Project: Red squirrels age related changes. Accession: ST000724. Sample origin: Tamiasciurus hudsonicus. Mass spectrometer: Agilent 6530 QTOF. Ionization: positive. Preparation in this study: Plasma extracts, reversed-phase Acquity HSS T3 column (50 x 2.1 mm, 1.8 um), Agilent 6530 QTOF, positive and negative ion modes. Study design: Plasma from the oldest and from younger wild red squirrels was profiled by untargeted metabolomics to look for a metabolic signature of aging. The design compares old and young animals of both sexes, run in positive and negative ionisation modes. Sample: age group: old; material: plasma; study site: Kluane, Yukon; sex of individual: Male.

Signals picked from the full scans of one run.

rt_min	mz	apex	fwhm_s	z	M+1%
0.51	110.009	2.2e5	3	1	16
0.51	151.036	9.2e4	3	1	18
0.52	147.113	4.7e4	2	1	8
0.52	133.097	4.2e4	2	1	8
0.52	116.071	1.9e4	2	-	-
0.55	906.825	3.4e4	2	1	16
0.55	974.812	2.4e4	2	1	16
0.56	226.952	4.5e5	3	1	3
0.56	90.977	1.7e5	3	1	2
0.56	158.964	1.3e5	3	1	3
0.56	430.914	1.1e5	3	1	7
0.56	362.927	8.9e4	3	1	6
0.56	498.902	6.5e4	3	1	8
0.56	702.864	6.4e4	3	1	12
0.56	566.889	6.1e4	3	1	9
0.56	770.851	5.7e4	2	-	-
0.56	838.838	5.2e4	2	1	14
0.56	634.876	4.8e4	3	1	10
0.56	242.925	4.3e4	3	-	-
0.56	294.940	2.8e4	3	-	-
0.57	216.923	1.2e5	2	1	2
0.57	352.899	2.1e4	2	-	-
0.57	420.886	1.9e4	2	-	-
0.63	140.048	8.3e4	3	1	7
0.63	205.044	6.4e4	3	-	-
0.63	318.949	2.1e4	3	-	-
0.63	262.989	2.0e4	3	-	-
0.64	118.067	6.4e5	4	1	6
0.64	151.123	3.1e5	3	1	8
0.64	61.024	2.6e5	3	-	-
0.64	257.126	2.5e5	2	-	-
0.64	76.058	7.4e4	3	1	4
0.64	258.126	3.1e4	2	-	-
0.64	121.051	2.4e4	3	-	-
0.65	193.133	2.8e5	3	1	9
0.66	132.055	2.4e5	3	1	6
0.66	178.983	4.2e4	3	1	7
0.66	150.055	2.2e4	4	-	-
0.72	140.067	4.1e4	13	-	-
0.72	254.105	2.8e4	3	1	14
0.72	137.028	1.1e5	3	-	-
0.72	119.014	3.0e4	4	1	5
0.72	193.153	2.4e4	4	1	11
0.73	159.009	1.5e5	3	1	5
0.75	215.015	5.7e4	3	1	7
0.75	236.997	1.9e4	4	-	-
0.76	162.111	2.5e4	9	1	11
0.84	135.004	2.1e4	9	-	-
0.87	922.010	2.3e4	3	1	19
0.89	118.086	8.6e5	6	1	6
0.89	72.081	6.4e5	5	1	5
0.89	144.102	2.7e4	7	1	11
0.90	130.050	9.6e4	3	-	-
0.93	204.123	2.0e5	4	1	10
0.96	130.086	1.2e6	5	1	7
0.96	84.081	9.6e4	5	1	6
0.96	152.065	5.2e4	3	-	-
0.97	173.042	2.1e4	6	-	-
0.99	133.033	8.9e4	5	1	6
0.99	160.097	4.0e4	5	1	10
1.00	150.059	5.7e5	5	1	6
1.00	104.054	4.8e4	5	1	6
1.02	169.037	3.6e4	6	1	11
1.02	119.018	3.1e4	6	1	6
1.03	291.229	7.1e4	6	1	16
1.03	318.118	3.6e4	12	1	18
1.04	146.118	1.1e6	7	1	8
1.05	215.017	2.9e4	5	1	9
1.11	137.046	4.8e5	11	1	7
1.11	159.028	7.5e4	5	1	7
1.11	295.067	3.8e4	6	1	15
1.23	130.053	6.0e4	6	1	7
1.24	129.053	1.1e5	13	-	-
1.29	160.097	6.6e4	11	1	10
1.29	153.040	2.9e4	7	-	-
1.29	88.040	2.1e4	12	1	4
1.34	182.080	1.7e6	6	1	10
1.34	165.054	2.8e5	6	1	10
1.34	136.075	1.3e5	6	-	-
1.34	204.062	3.0e4	8	1	14
1.53	132.102	3.6e6	13	1	7
1.53	86.097	1.6e6	15	1	6
1.53	291.070	5.6e4	29	1	14
1.53	154.084	3.9e4	13	1	9
1.60	134.107	2.2e4	12	1	7
1.61	559.152	8.4e4	25	1	24
1.65	218.139	1.1e5	7	1	12
1.73	131.075	1.1e5	6	-	-
1.79	186.112	2.2e4	8	1	13
1.81	445.184	3.0e4	15	1	24
1.82	231.084	3.6e4	7	1	9
1.83	268.104	2.4e4	9	-	-
1.83	153.065	6.2e4	14	-	-
1.88	137.046	8.9e5	7	1	6
1.88	269.089	3.7e5	6	1	12
1.88	537.170	1.7e5	4	1	24
1.88	284.100	2.3e4	5	1	15
1.93	162.059	1.6e5	8	1	8
2.03	262.165	2.1e4	6	1	16
2.21	144.065	3.3e4	6	1	8
2.23	209.092	1.9e5	9	1	12
2.24	192.066	5.2e4	9	1	17
2.31	153.066	2.3e4	5	1	10
2.33	173.078	2.3e4	10	-	-
2.57	166.052	4.0e6	8	1	11
2.57	120.048	8.5e5	8	1	9
2.57	188.033	5.6e4	8	1	11
2.57	149.026	3.5e4	8	1	13
2.57	131.016	2.4e4	8	1	12
2.57	146.082	2.4e4	9	-	-
2.89	247.025	2.7e4	12	1	9
2.97	232.155	1.4e5	11	1	12
3.04	180.063	3.1e4	5	-	-
3.08	202.144	2.6e4	7	1	15
3.31	166.084	2.6e4	8	1	11
3.39	220.118	1.3e5	9	1	11
3.39	242.100	8.7e4	8	1	11
3.39	461.211	2.3e4	4	1	23
3.61	169.047	6.9e4	4	-	-
3.62	129.055	2.8e4	8	-	-
3.62	111.044	2.0e4	8	1	8
3.68	227.080	6.7e4	8	1	15
3.69	205.098	3.3e6	7	1	14
3.69	188.071	1.5e6	7	-	-
3.69	189.071	5.6e5	7	1	10
3.69	409.188	1.3e5	6	1	27
3.69	207.219	6.2e4	4	-	-
3.69	159.092	2.3e4	7	-	-
3.69	146.061	2.0e4	7	-	-
3.84	139.073	2.6e4	5	1	8
3.90	157.083	2.9e4	5	-	-
3.96	220.120	2.7e5	4	1	12
4.04	180.063	2.6e4	6	-	-
4.04	158.082	2.3e4	6	1	11
4.10	309.059	7.0e4	6	1	13
4.15	244.155	3.6e4	6	1	14
4.21	247.144	4.8e4	7	1	16
4.49	147.058	2.4e4	5	1	12
4.54	246.170	2.9e4	5	1	15
4.59	114.092	6.3e5	5	1	8
4.59	136.073	2.7e5	6	1	7
4.59	227.176	1.9e5	5	1	14
4.59	249.158	9.7e4	5	1	14
4.67	246.170	3.4e4	5	1	14
4.71	261.145	2.3e4	7	1	13
4.93	202.048	1.0e5	6	1	10
4.93	105.034	2.8e4	6	1	8
4.94	180.066	9.4e4	6	1	11
5.24	125.986	3.1e4	100	-	-
5.36	263.118	4.1e4	4	1	15
5.36	261.124	2.2e4	3	1	22
5.47	121.051	1.3e6	6	1	7
5.47	139.062	1.2e6	6	1	8
5.66	155.073	2.1e4	5	1	8
6.50	160.134	4.5e4	5	1	9
6.61	251.104	2.3e4	5	1	14
6.80	197.116	1.0e5	4	1	10
7.34	174.113	4.4e4	5	1	10
7.35	196.095	4.6e4	5	1	10
7.91	227.090	3.2e4	5	1	11
8.11	247.108	2.2e4	5	1	15
8.46	197.079	3.2e4	5	1	9
8.66	268.141	2.0e4	6	-	-
8.67	329.140	5.9e5	5	1	20
8.67	715.275	3.7e5	4	1	43
8.67	283.134	3.0e5	5	1	19
8.67	311.129	2.7e5	5	1	20
8.67	369.132	1.9e5	5	1	20
8.67	285.149	1.6e5	5	1	19
8.67	364.177	1.0e5	5	1	21
8.67	267.139	9.4e4	5	1	20
8.67	343.155	4.5e4	5	1	22
8.67	712.264	4.0e4	4	2	89
8.67	239.144	3.8e4	5	1	19
8.67	265.123	2.0e4	5	1	24
8.67	539.194	1.9e4	6	2	62
8.69	922.010	3.1e4	3	1	21
8.71	182.565	2.1e4	9	2	22
9.00	121.051	3.4e4	7	1	8
9.08	331.155	6.3e4	5	1	21
9.08	371.148	2.7e4	4	1	22
9.08	366.192	2.0e4	4	1	25
9.09	303.160	4.4e4	5	1	21
10.24	185.115	3.6e4	6	1	10
10.39	229.142	2.0e4	5	1	12
10.96	211.095	1.9e5	5	1	9
10.96	185.117	1.9e4	5	1	14
10.97	171.102	7.1e4	5	1	10
11.15	223.095	2.7e4	8	-	-
12.86	215.105	2.2e4	5	1	15
13.19	314.234	2.8e4	5	1	21
13.39	399.164	2.1e4	5	1	20
13.66	365.122	3.6e4	6	1	18
13.73	133.065	2.3e4	6	1	12
13.74	230.049	2.0e4	6	-	-
13.75	209.115	2.8e4	5	1	14
14.04	363.218	2.0e5	6	1	21
14.04	385.200	6.3e4	6	1	23
14.38	248.169	2.4e4	5	1	16
14.78	358.260	2.6e4	5	1	22
